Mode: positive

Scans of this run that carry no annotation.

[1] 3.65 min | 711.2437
(137.0592;7)
(151.0392;98)
(152.0428;11)
(259.0959;3)
(297.1117;4)
(367.1519;100)
(368.1552;23)
(369.1564;4)
(385.1074;6)
(385.1626;3)
(481.1630;5)
(482.1705;3)
(544.2795;3)
(562.2900;3)

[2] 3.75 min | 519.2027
(119.0511;4)
(137.0643;5)
(151.0392;31)
(173.0591;5)
(175.0739;7)
(187.0711;5)
(189.0919;5)
(205.0875;11)
(233.0807;100)
(234.0843;13)
(349.1407;10)
(350.1464;5)
(473.1987;20)
(474.1966;4)

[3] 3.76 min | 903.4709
(147.0453;2)
(151.0390;6)
(152.0400;1)
(259.0961;2)
(901.4587;1)
(903.4703;100)

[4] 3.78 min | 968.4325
(147.0436;7)
(396.1815;21)
(397.1857;5)
(465.2378;8)
(613.2923;4)
(670.3474;5)
(816.3861;3)
(820.3814;10)
(821.3853;5)
(822.3955;100)
(823.3985;56)
(824.3987;15)
(825.4124;3)
(968.4323;19)

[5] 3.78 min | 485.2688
(119.0515;6)
(137.0594;30)
(147.0440;24)
(151.0383;14)
(162.1127;100)
(163.1179;11)
(175.0751;14)
(277.0875;22)
(309.1136;40)
(310.1174;9)
(324.1662;9)
(396.1825;11)
(426.1913;12)
(483.1829;6)

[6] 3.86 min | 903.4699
(137.0591;6)
(151.0386;17)
(589.6309;4)
(903.4714;100)

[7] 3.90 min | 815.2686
(151.0389;100)
(152.0439;12)
(153.0544;44)
(259.0971;11)
(311.0911;27)
(327.0883;34)
(351.1264;23)
(451.1372;10)
(497.1620;22)
(498.1644;19)
(538.1627;12)
(539.1698;10)
(662.2213;29)
(663.2186;26)

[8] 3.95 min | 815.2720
(137.0591;22)
(151.0397;100)
(152.0409;16)
(153.0542;48)
(259.0930;14)
(301.1059;17)
(311.0921;19)
(327.0918;15)
(497.1604;35)
(498.1637;18)
(499.1758;14)
(510.1736;13)
(662.2121;20)
(663.2196;21)

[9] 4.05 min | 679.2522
(137.0606;31)
(151.0391;100)
(152.0417;10)
(259.0982;12)
(307.0951;15)
(326.1183;10)
(339.1220;17)
(340.1279;11)
(351.1245;14)
(364.1288;11)
(437.1955;13)
(526.1978;13)
(677.2366;19)
(679.2511;14)

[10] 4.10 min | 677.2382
(137.0590;26)
(151.0391;100)
(265.0811;13)
(293.0843;44)
(294.0857;12)
(319.0958;34)
(323.1248;13)
(325.1071;61)
(326.1127;14)
(327.1190;11)
(351.1214;20)
(526.1983;35)
(527.2048;12)
(677.2403;34)

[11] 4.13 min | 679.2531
(137.0598;82)
(151.0391;100)
(153.0538;21)
(191.0705;17)
(293.0808;33)
(297.1135;38)
(325.1078;43)
(337.1443;53)
(363.1231;19)
(364.1303;93)
(365.1369;27)
(526.2001;37)
(527.2049;63)
(677.2354;30)

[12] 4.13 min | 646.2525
(137.0602;46)
(187.0755;43)
(201.0899;47)
(297.1122;100)
(298.1152;23)
(299.1253;14)
(317.1172;14)
(321.1114;27)
(333.1126;33)
(335.1285;40)
(336.1297;13)
(347.1280;16)
(469.1639;13)
(521.1964;17)

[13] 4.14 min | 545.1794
(137.0613;6)
(151.0388;100)
(152.0429;9)
(153.0526;11)
(241.0841;6)
(333.1117;12)
(334.1201;8)
(337.1053;7)
(363.1249;9)
(364.1319;36)
(365.1401;15)
(516.1774;5)
(543.1691;10)
(545.1775;11)

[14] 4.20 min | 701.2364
(137.0596;8)
(151.0388;21)
(205.1210;17)
(206.1238;6)
(299.1296;7)
(325.1006;6)
(339.1209;7)
(357.2797;12)
(373.1372;9)
(644.0041;9)
(699.2098;5)
(699.3030;5)
(699.3604;19)
(701.2365;100)

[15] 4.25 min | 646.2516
(137.0597;24)
(175.0753;11)
(187.0759;32)
(201.0924;38)
(291.1022;11)
(297.1128;100)
(298.1159;21)
(299.1250;15)
(303.0998;8)
(321.1140;24)
(333.1150;24)
(335.1274;24)
(347.1306;10)
(521.1924;15)

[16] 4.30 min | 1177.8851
(339.2689;6)
(357.2796;100)
(358.2831;27)
(359.2864;4)
(375.2895;15)
(376.2936;4)
(767.5826;2)
(785.5906;10)
(786.5960;5)

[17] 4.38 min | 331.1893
(105.0687;5)
(119.0868;5)
(124.0860;4)
(133.0649;5)
(137.0594;100)
(138.0646;12)
(175.1131;23)
(190.0936;4)

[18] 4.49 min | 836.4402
(151.0413;6)
(152.0713;15)
(188.0936;7)
(220.0357;9)
(313.2719;100)
(314.2747;25)
(436.2787;7)
(454.2930;7)
(514.2925;18)
(532.3032;97)
(533.3065;14)
(562.3163;15)
(580.3232;17)
(581.3209;10)

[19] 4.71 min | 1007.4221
(137.0598;25)
(151.0397;100)
(151.0747;5)
(152.0426;7)
(205.1226;20)
(217.1215;8)
(259.0984;5)
(339.1205;4)
(359.1273;5)
(473.1890;6)
(483.1812;34)
(484.1824;13)
(501.1924;6)
(991.4114;4)

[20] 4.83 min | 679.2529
(137.0595;8)
(151.0390;33)
(202.1002;5)
(261.0941;8)
(275.1088;10)
(293.1181;10)
(310.1224;15)
(325.1435;100)
(326.1460;25)
(353.1493;5)
(527.2006;5)
(677.2329;7)
(677.3676;6)
(679.2491;5)

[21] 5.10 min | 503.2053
(137.0615;15)
(151.0390;31)
(151.0751;32)
(163.0742;16)
(189.0931;13)
(219.1758;60)
(335.1290;14)
(339.1202;14)
(340.1298;35)
(364.1331;22)
(378.1442;16)
(487.1758;21)
(501.1889;48)
(503.2012;100)

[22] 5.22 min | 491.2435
(122.0374;5)
(131.0497;6)
(137.0602;100)
(138.0616;7)
(152.0775;4)
(159.0790;9)
(163.0770;9)
(165.0898;6)
(173.0965;4)
(175.0738;15)
(189.0914;17)
(205.1242;4)
(230.1348;4)
(299.1289;8)

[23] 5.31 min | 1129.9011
(95.0863;2)
(135.1165;4)
(149.1317;3)
(163.1462;4)
(209.1528;3)
(237.1849;3)
(245.2240;3)
(277.2148;4)
(323.2751;4)
(341.2840;20)
(342.2842;4)
(359.2946;100)
(360.2979;35)
(361.3079;4)

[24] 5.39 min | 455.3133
(455.3140;100)

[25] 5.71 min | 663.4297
(80.9483;3)
(137.0595;5)
(151.0739;6)
(203.1064;7)
(325.1127;4)
(327.1615;3)
(339.1236;15)
(340.1304;84)
(341.1342;10)
(342.1356;3)
(343.2168;2)
(605.4235;3)
(622.0301;5)
(663.4288;100)

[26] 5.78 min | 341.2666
(337.2041;4)
(341.2666;100)

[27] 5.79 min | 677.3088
(151.0760;4)
(159.0418;41)
(203.1067;4)
(213.0889;16)
(214.0947;2)
(321.2393;2)
(349.1404;61)
(350.1474;13)
(351.1570;100)
(352.1591;18)
(353.1621;3)
(675.2844;4)
(677.3063;61)

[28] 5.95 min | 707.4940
(644.0103;5)
(707.4911;100)

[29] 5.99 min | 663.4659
(379.1469;5)
(502.1795;4)
(622.0306;17)
(663.4628;100)

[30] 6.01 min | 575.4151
(112.0367;3)
(163.0747;2)
(173.1333;2)
(189.1676;2)
(195.1408;2)
(276.0688;2)
(339.2710;2)
(357.2793;7)
(358.2799;3)
(413.3802;3)
(572.0268;3)
(575.4117;100)

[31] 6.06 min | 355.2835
(81.0693;6)
(95.0867;12)
(109.1013;8)
(121.0709;3)
(121.1005;7)
(133.1003;6)
(230.1418;11)
(263.2413;7)
(355.2816;100)

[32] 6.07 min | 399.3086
(115.9621;11)
(116.9677;3)
(117.9602;7)
(131.9744;2)
(133.9703;2)
(159.9697;2)
(229.9200;2)
(269.9352;2)
(311.2977;2)
(311.9448;1)
(312.3030;2)
(331.9530;2)
(353.9602;2)
(399.3085;100)

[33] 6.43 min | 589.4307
(206.9674;5)
(212.9156;4)
(251.0555;4)
(475.9934;7)
(558.0153;28)
(589.4282;100)

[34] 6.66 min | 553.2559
(142.9377;4)
(184.8869;2)
(209.0821;2)
(419.1815;5)
(420.1858;2)
(550.6279;22)
(551.6362;13)
(553.2556;100)

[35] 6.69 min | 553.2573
(142.9366;12)
(419.1822;14)
(550.6282;64)
(551.6264;25)
(553.2551;100)

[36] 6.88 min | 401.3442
(115.9633;15)
(116.9715;4)
(117.9598;11)
(119.9551;5)
(133.9704;4)
(137.0593;100)
(138.0640;6)
(149.0971;5)
(163.0752;8)
(177.0918;20)
(178.0921;5)
(191.1079;8)
(311.2933;5)
(313.9427;4)

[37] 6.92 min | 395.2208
(116.9816;43)
(130.9993;46)
(158.9952;85)
(170.9944;100)
(172.9902;46)
(173.0101;90)
(174.9903;85)
(181.0517;49)
(184.9856;86)
(185.0095;80)
(189.0048;90)
(199.0013;51)
(313.1665;82)
(331.1760;39)

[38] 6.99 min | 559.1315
(74.0499;2)
(184.8893;3)
(207.0303;2)
(210.9212;2)
(269.0020;2)
(283.0502;3)
(287.0049;3)
(301.2082;4)
(357.0676;6)
(358.0701;2)
(559.1304;100)

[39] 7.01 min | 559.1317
(227.0412;4)
(266.9985;5)
(357.0716;6)
(559.1314;100)

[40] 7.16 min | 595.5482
(99.0637;5)
(113.0795;5)
(117.0755;5)
(142.9384;8)
(184.8875;4)
(310.3077;19)
(325.2591;8)
(327.3418;5)
(577.5394;50)
(578.5377;28)
(579.5541;7)
(580.5412;7)
(593.4307;6)
(595.5513;100)

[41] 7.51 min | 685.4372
(299.1321;1)
(685.4359;100)

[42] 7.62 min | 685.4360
(685.4342;100)

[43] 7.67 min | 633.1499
(73.0466;2)
(223.0636;4)
(224.0641;2)
(225.0634;2)
(266.9969;2)
(268.9981;2)
(285.0097;3)
(299.0667;2)
(343.0154;2)
(355.0696;6)
(356.0674;2)
(357.0699;8)
(358.0677;3)
(633.1497;100)

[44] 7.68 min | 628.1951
(73.0478;17)
(207.0339;15)
(223.0649;42)
(225.0446;14)
(266.9989;28)
(281.0512;22)
(285.0101;32)
(299.0623;30)
(341.0227;13)
(355.0699;100)
(356.0693;39)
(357.0704;17)
(371.1058;14)
(625.0404;27)

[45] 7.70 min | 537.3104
(184.8909;6)
(256.2627;3)
(281.2959;3)
(282.2813;20)
(283.2822;4)
(284.2893;3)
(299.3028;5)
(537.3104;100)

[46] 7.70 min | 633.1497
(356.0697;4)
(357.0736;5)
(598.3965;4)
(633.1508;100)

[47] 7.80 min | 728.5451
(264.1566;3)
(299.2565;2)
(319.2426;3)
(337.2523;6)
(338.2556;3)
(339.2591;3)
(355.2693;4)
(412.2852;8)
(414.3025;5)
(430.2950;6)
(599.4252;3)
(685.4349;100)
(686.4399;50)
(687.4431;10)

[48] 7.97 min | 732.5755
(147.1176;6)
(158.0794;4)
(175.1464;5)
(203.1840;5)
(215.1827;6)
(304.1929;7)
(319.2374;6)
(321.2603;11)
(337.2543;10)
(339.2714;30)
(340.2721;9)
(412.2842;9)
(414.3005;100)
(415.3039;51)

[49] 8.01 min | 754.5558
(284.8121;5)
(321.2436;10)
(412.2866;9)
(454.3000;12)
(559.5103;6)
(649.4158;5)
(752.5456;100)
(754.5560;21)

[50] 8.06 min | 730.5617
(109.0995;8)
(147.1195;9)
(313.2738;9)
(337.2498;9)
(339.2660;33)
(340.2788;10)
(414.3021;100)
(415.3020;37)
(434.2661;50)
(435.2690;12)
(452.2760;48)
(453.2773;10)
(686.4403;19)
(716.5485;8)

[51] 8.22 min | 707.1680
(73.0473;2)
(223.0637;2)
(267.0013;1)
(281.0512;2)
(337.2516;2)
(355.0710;3)
(355.2611;2)
(356.0674;3)
(357.0695;4)
(358.0712;2)
(371.1033;1)
(412.2845;1)
(431.0929;2)
(707.1676;100)

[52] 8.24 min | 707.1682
(73.0463;2)
(147.0660;2)
(184.0735;2)
(281.0508;2)
(283.0453;2)
(287.0094;2)
(299.0842;2)
(355.0723;3)
(356.0699;3)
(357.0680;6)
(361.0225;2)
(373.1008;2)
(428.2799;2)
(707.1688;100)

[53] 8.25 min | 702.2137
(223.0633;58)
(225.0441;15)
(266.9978;15)
(281.0492;33)
(285.0087;16)
(299.0582;36)
(341.0181;21)
(355.0716;100)
(356.0727;17)
(357.0660;15)
(359.0315;21)
(371.1034;12)
(372.1040;12)
(429.0926;16)

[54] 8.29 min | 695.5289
(147.1151;5)
(184.8910;3)
(213.1656;4)
(319.2231;5)
(321.2533;4)
(337.2345;10)
(338.2287;3)
(412.2826;4)
(413.2669;4)
(414.2983;10)
(415.3057;6)
(416.3099;3)
(693.5080;17)
(695.5230;100)

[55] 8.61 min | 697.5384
(149.1308;10)
(158.0822;6)
(161.1326;12)
(175.1111;8)
(318.2073;7)
(319.2413;7)
(321.2407;23)
(339.2679;24)
(340.2660;7)
(412.2826;8)
(414.2996;96)
(415.3034;32)
(695.5200;100)
(697.5375;42)

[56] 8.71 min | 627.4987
(193.1225;11)
(197.1343;8)
(243.1375;13)
(307.2451;8)
(317.2280;13)
(325.2539;15)
(335.2377;54)
(336.2410;15)
(353.2482;77)
(354.2500;21)
(371.2556;28)
(542.0114;11)
(624.0336;100)
(625.0379;21)

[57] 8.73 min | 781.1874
(223.0645;3)
(267.0018;3)
(281.0520;4)
(282.0506;3)
(299.0684;3)
(301.0632;3)
(355.0726;9)
(356.0717;8)
(357.0681;9)
(359.0289;3)
(371.1033;3)
(372.0998;3)
(431.0872;3)
(781.1866;100)

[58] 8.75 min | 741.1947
(147.0661;40)
(149.0439;40)
(207.0326;18)
(221.0848;35)
(225.0425;30)
(239.0936;36)
(281.0512;86)
(282.0505;20)
(299.0619;100)
(341.0168;46)
(344.9786;22)
(355.0684;23)
(359.0282;41)
(415.0399;31)

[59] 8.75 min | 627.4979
(190.9047;3)
(237.2221;4)
(266.9999;3)
(335.2365;4)
(353.2488;5)
(355.0678;2)
(415.9817;3)
(479.9975;4)
(541.0074;2)
(542.0095;11)
(560.0190;6)
(623.9675;3)
(624.0339;100)
(625.0350;19)

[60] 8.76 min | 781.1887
(148.0025;2)
(223.0644;3)
(281.0529;2)
(285.0071;2)
(299.0709;3)
(341.0116;3)
(355.0681;10)
(356.0707;6)
(357.0681;7)
(359.0301;6)
(371.0984;2)
(373.0968;4)
(429.0917;2)
(781.1877;100)

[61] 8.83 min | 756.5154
(137.0565;7)
(284.8174;4)
(476.2786;10)
(477.2778;5)
(753.2779;4)
(753.5335;7)
(756.5126;100)

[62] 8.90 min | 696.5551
(158.0816;11)
(161.1305;9)
(163.1498;10)
(175.1483;11)
(190.9026;9)
(201.1653;36)
(211.1479;8)
(212.1305;8)
(215.1779;16)
(321.2595;19)
(339.2690;29)
(340.2741;11)
(414.2989;100)
(415.3047;38)

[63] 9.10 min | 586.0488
(137.0607;5)
(393.9686;9)
(413.9818;8)
(455.9876;11)
(475.9948;16)
(558.0146;100)
(559.0137;8)
(586.0452;43)

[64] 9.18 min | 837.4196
(413.2659;3)
(669.5059;100)
(670.5092;51)
(671.5102;16)
(695.5220;4)

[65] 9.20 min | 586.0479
(373.9636;5)
(391.9678;5)
(393.9713;7)
(413.9680;12)
(455.9727;5)
(475.9910;23)
(557.9366;5)
(558.0177;100)
(559.0183;11)
(586.0490;49)

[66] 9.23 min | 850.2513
(223.0649;20)
(281.0527;18)
(285.0099;17)
(299.0620;24)
(341.0185;21)
(355.0700;100)
(356.0706;34)
(357.0695;16)
(359.0297;22)
(360.0303;11)
(371.1032;33)
(372.0998;13)
(429.0909;21)
(445.1170;10)

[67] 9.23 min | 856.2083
(223.0660;8)
(224.0649;7)
(282.0505;7)
(299.0689;5)
(355.0727;20)
(356.0708;18)
(357.0656;17)
(358.0724;10)
(359.0266;8)
(371.1004;5)
(372.1023;6)
(373.1012;5)
(431.0869;9)
(856.2063;100)

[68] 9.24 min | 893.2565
(149.0450;11)
(221.0845;11)
(223.0635;17)
(281.0537;17)
(299.0615;27)
(341.0180;19)
(355.0715;100)
(356.0695;30)
(357.0681;14)
(359.0310;15)
(371.1049;29)
(372.0997;11)
(429.0903;12)
(430.0884;11)

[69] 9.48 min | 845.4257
(190.9020;4)
(195.1510;4)
(677.5096;100)
(678.5110;49)
(679.5241;18)
(680.5332;7)
(681.5361;19)
(808.0092;5)

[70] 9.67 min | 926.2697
(223.0632;16)
(281.0531;16)
(285.0088;12)
(299.0604;15)
(341.0189;14)
(355.0694;100)
(356.0707;30)
(357.0639;21)
(359.0297;12)
(371.1031;38)
(372.1039;20)
(429.0896;27)
(430.0862;11)
(445.1197;22)

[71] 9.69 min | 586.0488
(137.0620;4)
(197.0786;4)
(331.9543;6)
(393.9749;9)
(411.9833;4)
(413.9761;7)
(455.9839;4)
(475.9942;13)
(476.9962;5)
(496.0001;6)
(558.0172;100)
(559.0209;16)
(586.0479;43)

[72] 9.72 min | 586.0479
(115.9625;6)
(270.0014;4)
(282.2820;6)
(331.9521;4)
(393.9734;8)
(413.9760;5)
(455.9909;7)
(475.9931;9)
(494.0016;5)
(540.0072;5)
(558.0175;100)
(559.0161;14)
(586.0452;37)

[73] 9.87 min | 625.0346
(393.9709;3)
(455.9880;2)
(475.9940;2)
(477.9894;4)
(540.0062;12)
(558.0162;4)
(622.0284;100)
(623.0319;17)
